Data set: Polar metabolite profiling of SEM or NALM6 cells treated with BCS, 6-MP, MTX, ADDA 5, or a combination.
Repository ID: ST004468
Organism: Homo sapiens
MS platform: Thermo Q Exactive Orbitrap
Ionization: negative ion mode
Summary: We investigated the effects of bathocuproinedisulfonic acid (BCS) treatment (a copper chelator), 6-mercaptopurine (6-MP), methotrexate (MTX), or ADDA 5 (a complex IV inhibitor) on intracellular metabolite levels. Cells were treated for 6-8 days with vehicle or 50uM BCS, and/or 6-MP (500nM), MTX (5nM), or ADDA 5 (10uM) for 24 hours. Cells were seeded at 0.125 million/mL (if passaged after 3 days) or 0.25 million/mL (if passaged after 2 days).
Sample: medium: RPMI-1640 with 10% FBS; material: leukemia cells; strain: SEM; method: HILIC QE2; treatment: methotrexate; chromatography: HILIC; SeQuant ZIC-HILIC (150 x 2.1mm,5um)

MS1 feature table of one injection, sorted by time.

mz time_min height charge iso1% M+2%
272.050 2.57 3.2e5 - - -
846.593 2.57 3.1e5 - - -
117.047 2.57 2.9e5 - - -
497.093 2.57 2.8e5 1 25 -
620.043 2.57 2.7e5 1 24 14
870.592 2.57 2.5e5 - - -
332.006 2.57 2.4e5 - - -
750.549 2.57 2.4e5 - - -
220.019 2.57 2.2e5 - - -
591.159 2.57 2.1e5 1 20 -
426.955 2.57 2.0e5 1 35 -
349.009 2.57 2.0e5 - - -
247.073 2.57 2.0e5 - - -
166.055 2.57 1.8e5 - - -
151.982 2.57 1.8e5 - - -
364.986 2.57 1.7e5 - - -
219.078 2.57 1.7e5 - - -
73.017 2.65 2.0e5 - - -
237.052 2.70 1.7e6 1 12 -
107.062 2.70 4.0e5 - - -
165.068 2.72 1.9e6 1 8 -
155.987 2.72 1.3e6 1 6 31
122.009 2.72 5.2e5 - - -
83.014 2.72 4.7e5 - - -
161.037 2.72 4.7e5 - - -
310.003 2.72 4.3e5 1 14 -
91.022 2.72 3.9e5 - - -
135.063 2.72 2.1e5 - - -
101.061 2.72 2.1e5 - - -
199.977 2.72 2.1e5 - - -
135.053 2.72 2.1e5 - - -
125.989 2.72 2.0e5 - - -
192.068 2.72 1.8e5 - - -
121.042 2.75 2.5e6 1 5 -
192.014 2.75 4.0e5 - - -
220.019 2.75 2.0e5 - - -
191.059 2.75 1.9e5 - - -
167.047 2.75 1.8e5 - - -
192.050 2.75 1.8e5 - - -
151.053 2.77 9.0e5 - - -
133.042 2.77 8.1e5 - - -
119.027 2.77 5.4e5 - - -
261.937 2.77 5.3e5 1 4 -
178.063 2.77 2.9e5 - - -
365.065 2.77 2.6e5 - - -
272.050 2.77 2.5e5 1 21 -
247.073 2.77 2.4e5 - - -
174.068 2.77 2.4e5 - - -
117.047 2.77 2.3e5 - - -
256.237 2.77 2.3e5 - - -
176.048 2.77 2.2e5 - - -
205.074 2.77 2.0e5 - - -
126.013 2.80 7.8e5 - - -
820.575 2.80 4.9e5 1 54 -
766.545 2.80 2.5e5 1 57 -
846.592 2.80 2.3e5 - - -
364.061 2.82 1.7e6 - - -
242.177 2.82 5.1e5 - - -
143.109 2.82 3.6e5 - - -
128.010 2.82 3.0e5 - - -
172.959 2.82 1.9e5 - - -
870.592 2.82 1.9e5 - - -
302.061 2.82 1.8e5 - - -
110.037 2.85 6.8e5 - - -
82.041 2.85 6.8e5 - - -
108.021 2.85 3.6e5 - - -
164.048 2.85 3.1e5 - - -
141.032 2.85 2.0e5 - - -
127.016 2.85 2.0e5 - - -
96.057 2.85 1.7e5 - - -
144.032 2.87 1.7e5 - - -
84.009 2.89 2.1e5 - - -
150.003 2.92 1.5e6 - - -
446.972 2.92 1.1e6 - - -
180.989 2.92 7.2e5 - - -
170.010 2.92 5.4e5 - - -
222.983 2.94 2.7e6 - - -
413.942 2.94 7.9e5 1 18 15
129.057 2.94 1.8e5 - - -
80.965 2.99 2.8e6 - - -
353.050 2.99 9.9e5 1 22 1
283.264 2.99 6.1e5 - - -
220.019 2.99 2.8e5 - - -
181.063 2.99 2.3e5 - - -
274.003 2.99 2.0e5 - - -
132.058 3.02 1.5e6 1 8 -
107.037 3.02 1.2e6 - - -
148.053 3.02 1.2e6 - - -
136.053 3.02 1.1e6 - - -
120.058 3.02 1.0e6 - - -
122.037 3.02 9.4e5 - - -
134.037 3.02 9.3e5 - - -
163.064 3.02 9.1e5 - - -
130.042 3.02 9.0e5 - - -
81.046 3.02 8.9e5 - - -
121.053 3.02 8.8e5 - - -
145.053 3.02 8.4e5 - - -
131.038 3.02 8.3e5 - - -
118.043 3.02 6.7e5 - - -
171.069 3.02 6.3e5 - - -
175.064 3.02 5.7e5 - - -
150.069 3.02 5.7e5 - - -
157.053 3.02 5.4e5 - - -
159.069 3.02 5.1e5 - - -
162.069 3.02 4.8e5 - - -
147.069 3.02 4.8e5 - - -
105.047 3.02 4.8e5 - - -
160.053 3.02 4.3e5 - - -
189.079 3.02 3.7e5 - - -
152.048 3.02 3.3e5 - - -
161.048 3.02 3.3e5 - - -
144.058 3.02 3.3e5 - - -
177.079 3.02 3.2e5 - - -
187.064 3.02 3.2e5 - - -
209.003 3.02 3.2e5 - - -
146.074 3.02 3.2e5 - - -
138.069 3.02 3.1e5 - - -
139.053 3.02 3.1e5 - - -
186.080 3.02 2.9e5 - - -
100.040 3.02 2.8e5 - - -
202.074 3.02 2.7e5 - - -
172.064 3.02 2.6e5 - - -
173.048 3.02 2.5e5 - - -
108.058 3.02 2.4e5 - - -
173.084 3.02 2.4e5 - - -
127.053 3.02 2.3e5 - - -
201.079 3.02 2.2e5 - - -
198.079 3.02 2.2e5 - - -
216.090 3.02 2.0e5 - - -
156.058 3.02 1.9e5 - - -
140.048 3.02 1.8e5 - - -
185.084 3.02 1.8e5 - - -
183.069 3.02 1.8e5 - - -
110.046 3.02 1.7e5 - - -
397.947 3.04 2.8e6 1 13 12
94.981 3.04 2.6e6 - - -
121.031 3.04 2.1e6 1 6 -
135.946 3.04 2.1e6 - - -
446.972 3.04 1.4e6 1 18 7
147.021 3.04 1.1e6 - - -
137.942 3.04 7.5e5 - - -
442.932 3.04 6.8e5 1 16 -
339.030 3.04 6.3e5 1 15 -
407.002 3.04 5.4e5 - - -
533.992 3.04 4.2e5 - - -
115.078 3.04 3.8e5 - - -
220.019 3.04 3.6e5 - - -
166.056 3.04 3.1e5 - - -
396.999 3.04 3.0e5 - - -
368.966 3.04 2.9e5 1 21 -
170.996 3.04 2.6e5 - - -
299.041 3.04 2.6e5 1 7 -
106.997 3.04 2.1e5 - - -
192.031 3.04 2.0e5 - - -
195.004 3.04 1.8e5 - - -
190.055 3.04 1.7e5 - - -
154.949 3.12 2.4e5 - - -
446.972 3.17 1.0e6 - - -
396.999 3.17 4.9e5 1 22 -
220.019 3.17 3.3e5 - - -
522.854 3.17 1.8e5 - - -
124.053 3.19 9.0e5 - - -
133.053 3.19 7.7e5 - - -
125.037 3.19 5.4e5 - - -
82.030 3.19 5.4e5 - - -
107.026 3.19 5.0e5 - - -
96.009 3.19 4.7e5 - - -
107.045 3.19 4.3e5 - - -
123.021 3.19 4.0e5 - - -
146.037 3.19 3.3e5 - - -
166.063 3.19 3.0e5 - - -
179.058 3.19 2.7e5 - - -
213.079 3.19 2.2e5 - - -
165.079 3.19 2.0e5 - - -
137.037 3.21 9.5e5 - - -
110.026 3.21 4.7e5 - - -
172.959 3.21 3.5e5 - - -
153.032 3.21 2.8e5 - - -
150.032 3.21 2.7e5 - - -
112.042 3.21 2.3e5 - - -
96.960 3.21 2.2e5 - - -
209.058 3.21 2.2e5 - - -
179.047 3.21 1.9e5 - - -
199.171 3.21 1.7e5 - - -
180.989 3.24 6.0e5 - - -
202.037 3.24 2.9e5 - - -
220.019 3.24 2.7e5 - - -
193.063 3.24 2.4e5 - - -
108.005 3.24 1.9e5 - - -
446.971 3.26 6.9e5 - - -
340.014 3.26 3.1e5 - - -
564.004 3.26 3.0e5 1 26 -
396.999 3.26 7.0e5 - - -
90.010 3.29 1.0e6 - - -
116.027 3.29 4.9e5 - - -
93.009 3.29 3.6e5 - - -
88.004 3.34 2.3e5 - - -
134.074 3.34 2.2e5 - - -
154.949 3.34 2.2e5 - - -
74.025 3.36 3.3e5 - - -
219.176 3.36 2.0e5 - - -
135.946 3.39 1.6e6 - - -
255.233 3.39 1.0e6 - - -
183.984 3.39 3.3e5 - - -
290.979 3.41 2.2e6 - - -
490.881 3.41 1.5e6 1 20 25
322.980 3.41 1.4e6 1 16 9
442.932 3.41 5.7e5 1 14 16
446.971 3.41 5.6e5 1 15 -
287.997 3.41 5.2e5 - - -
321.965 3.41 4.9e5 - - -
426.962 3.41 3.8e5 1 25 -
392.986 3.41 3.1e5 1 12 -
426.977 3.41 2.2e5 - - -
413.942 3.41 2.1e5 - - -
222.982 3.41 2.0e6 - - -
123.010 3.41 1.5e6 - - -
135.031 3.41 1.1e6 - - -
89.024 3.41 7.6e5 - - -
117.021 3.41 6.2e5 - - -
186.005 3.41 5.9e5 - - -
396.999 3.41 5.7e5 1 18 -
163.053 3.41 3.8e5 - - -
161.010 3.41 3.4e5 - - -
220.019 3.41 3.1e5 - - -
71.014 3.41 2.8e5 - - -
87.045 3.41 2.6e5 - - -
167.000 3.41 1.9e5 - - -
95.014 3.41 1.8e5 - - -
337.980 3.41 1.7e5 - - -
142.964 3.44 2.1e6 - - -
91.030 3.44 1.7e6 - - -
132.058 3.44 1.6e6 - - -
98.025 3.44 1.1e6 - - -
92.025 3.44 8.8e5 - - -
320.973 3.44 8.6e5 - - -
95.025 3.44 8.0e5 - - -
111.021 3.44 8.0e5 - - -
152.000 3.44 7.1e5 - - -
85.004 3.44 6.2e5 - - -
99.020 3.44 5.9e5 - - -
86.025 3.44 5.7e5 - - -
108.021 3.44 4.6e5 - - -
97.041 3.44 4.3e5 - - -
276.980 3.44 4.0e5 - - -
291.983 3.44 3.5e5 - - -
198.978 3.44 3.1e5 - - -
96.960 3.44 2.8e5 - - -
94.030 3.44 2.7e5 - - -
167.006 3.44 2.6e5 - - -
96.057 3.44 2.4e5 - - -
119.063 3.44 2.2e5 - - -
165.998 3.44 2.2e5 - - -
177.998 3.44 1.9e5 - - -
166.016 3.44 1.8e5 - - -
292.974 3.44 1.8e5 - - -
222.982 3.48 1.3e6 - - -
138.987 3.51 1.9e6 - - -
90.010 3.51 7.6e5 - - -
245.972 3.51 5.0e5 - - -
76.988 3.51 4.7e5 - - -
73.017 3.51 3.7e5 - - -
80.002 3.51 1.9e5 - - -
522.854 3.51 1.8e5 - - -
94.996 3.56 3.5e5 - - -
246.990 3.58 1.7e5 - - -
152.973 3.58 2.8e6 - - -
124.993 3.58 2.7e6 - - -
140.000 3.58 4.4e5 - - -
106.997 3.58 3.1e5 - - -
120.011 3.58 2.7e5 - - -
427.909 3.58 1.9e5 - - -
140.990 3.58 1.9e5 - - -
156.014 3.58 1.9e5 - - -
172.955 3.58 1.9e5 - - -
167.990 3.61 2.7e6 1 8 8
150.987 3.61 2.1e6 1 8 26
322.980 3.61 2.1e6 - - -
151.965 3.61 1.8e6 - - -
822.913 3.61 1.7e6 1 23 24
854.887 3.61 1.6e6 - - -
396.970 3.61 1.4e6 - - -
430.928 3.61 1.3e6 1 24 -
150.003 3.61 1.2e6 - - -
245.972 3.61 1.1e6 - - -
136.042 3.61 9.4e5 - - -
268.046 3.61 8.0e5 - - -
136.995 3.61 7.1e5 - - -
426.705 3.61 6.7e5 - - -
141.956 3.61 6.4e5 - - -
192.031 3.61 6.2e5 - - -
161.991 3.61 6.0e5 - - -
106.737 3.61 5.6e5 - - -
122.008 3.61 5.1e5 - - -
430.940 3.61 5.1e5 - - -
175.026 3.61 4.6e5 - - -
122.026 3.61 4.5e5 - - -
521.966 3.61 4.1e5 - - -
552.935 3.61 4.1e5 - - -
414.920 3.61 3.8e5 - - -
230.995 3.61 3.7e5 - - -
211.073 3.61 3.5e5 - - -
184.953 3.61 3.0e5 - - -
448.920 3.61 2.6e5 - - -
370.930 3.61 2.6e5 - - -
324.976 3.61 2.6e5 - - -
127.977 3.61 2.4e5 - - -
154.994 3.61 2.3e5 - - -
116.965 3.61 2.2e5 - - -
136.991 3.61 2.1e5 - - -
137.026 3.61 1.8e5 - - -
187.966 3.61 1.8e5 - - -
267.032 3.61 1.8e5 - - -
199.949 3.61 1.7e5 - - -
222.982 3.63 1.2e6 1 9 -
87.009 3.63 1.0e6 - - -
166.016 3.63 2.6e5 - - -
520.964 3.65 2.6e6 - - -
426.907 3.65 1.7e6 - - -
321.985 3.65 1.6e6 - - -
426.968 3.65 1.5e6 1 17 -
426.962 3.65 1.3e6 1 20 -
427.172 3.65 5.6e5 - - -
396.997 3.65 5.5e5 - - -
426.899 3.65 5.3e5 - - -
395.173 3.65 4.1e5 - - -
414.937 3.65 3.6e5 - - -
522.958 3.65 3.1e5 - - -
277.995 3.65 3.0e5 - - -
340.962 3.65 2.6e5 - - -
306.967 3.65 2.5e5 - - -
294.969 3.65 2.0e5 - - -
626.953 3.65 2.0e5 - - -
307.000 3.65 1.9e5 - - -
83.014 3.68 5.7e5 - - -
145.016 3.68 3.6e5 - - -
108.021 3.68 2.9e5 - - -
395.178 3.70 2.6e5 - - -
394.759 3.70 2.3e5 - - -
115.005 3.70 1.2e6 - - -
73.029 3.70 1.1e6 - - -
106.997 3.70 8.3e5 - - -
258.093 3.70 2.3e5 - - -
103.004 3.70 2.1e5 - - -
120.022 3.70 2.1e5 - - -
200.957 3.73 8.2e5 - - -
275.987 3.73 7.4e5 - - -
127.005 3.73 7.2e5 - - -
153.990 3.73 6.5e5 - - -
394.751 3.73 5.5e5 - - -
295.964 3.73 4.9e5 - - -
226.019 3.73 4.4e5 - - -
245.039 3.73 4.3e5 - - -
430.940 3.73 4.1e5 - - -
159.069 3.73 3.7e5 - - -
231.955 3.73 3.5e5 - - -
107.045 3.73 3.1e5 - - -
491.885 3.73 2.6e5 - - -
187.949 3.73 2.4e5 - - -
126.021 3.73 2.4e5 - - -
262.962 3.73 2.1e5 - - -
227.202 3.73 1.8e5 - - -
99.009 3.75 2.3e6 - - -
128.037 3.75 5.8e5 - - -
141.021 3.75 4.3e5 - - -
191.021 3.75 4.0e5 - - -
216.934 3.75 3.7e5 - - -
143.968 3.75 3.2e5 - - -
108.005 3.75 2.9e5 - - -
380.985 3.75 2.1e5 - - -
335.947 3.77 2.9e5 - - -
155.964 3.78 6.4e5 - - -
261.973 3.78 5.0e5 - - -
291.950 3.78 4.6e5 - - -
212.018 3.78 4.6e5 - - -
170.981 3.78 3.7e5 - - -
139.995 3.78 3.7e5 - - -
167.960 3.78 3.6e5 - - -
291.957 3.80 2.1e6 - - -
641.946 3.80 1.5e6 - - -
322.980 3.80 9.6e5 - - -
430.929 3.80 8.4e5 - - -
395.008 3.80 6.6e5 - - -
302.966 3.80 6.5e5 - - -
261.966 3.80 3.0e5 - - -
261.990 3.80 5.9e5 - - -
188.985 3.80 5.5e5 - - -
258.012 3.80 5.0e5 - - -
168.014 3.80 4.2e5 - - -
260.090 3.80 2.0e5 - - -
382.947 3.82 2.2e6 - - -
259.971 3.82 5.4e5 - - -
366.970 3.82 5.1e5 - - -
228.009 3.82 3.4e5 - - -
140.991 3.82 3.3e5 - - -
233.977 3.82 2.9e5 - - -
394.916 3.84 4.5e5 - - -
384.944 3.84 2.8e5 - - -
94.996 3.85 1.9e6 - - -
153.068 3.85 1.9e6 - - -
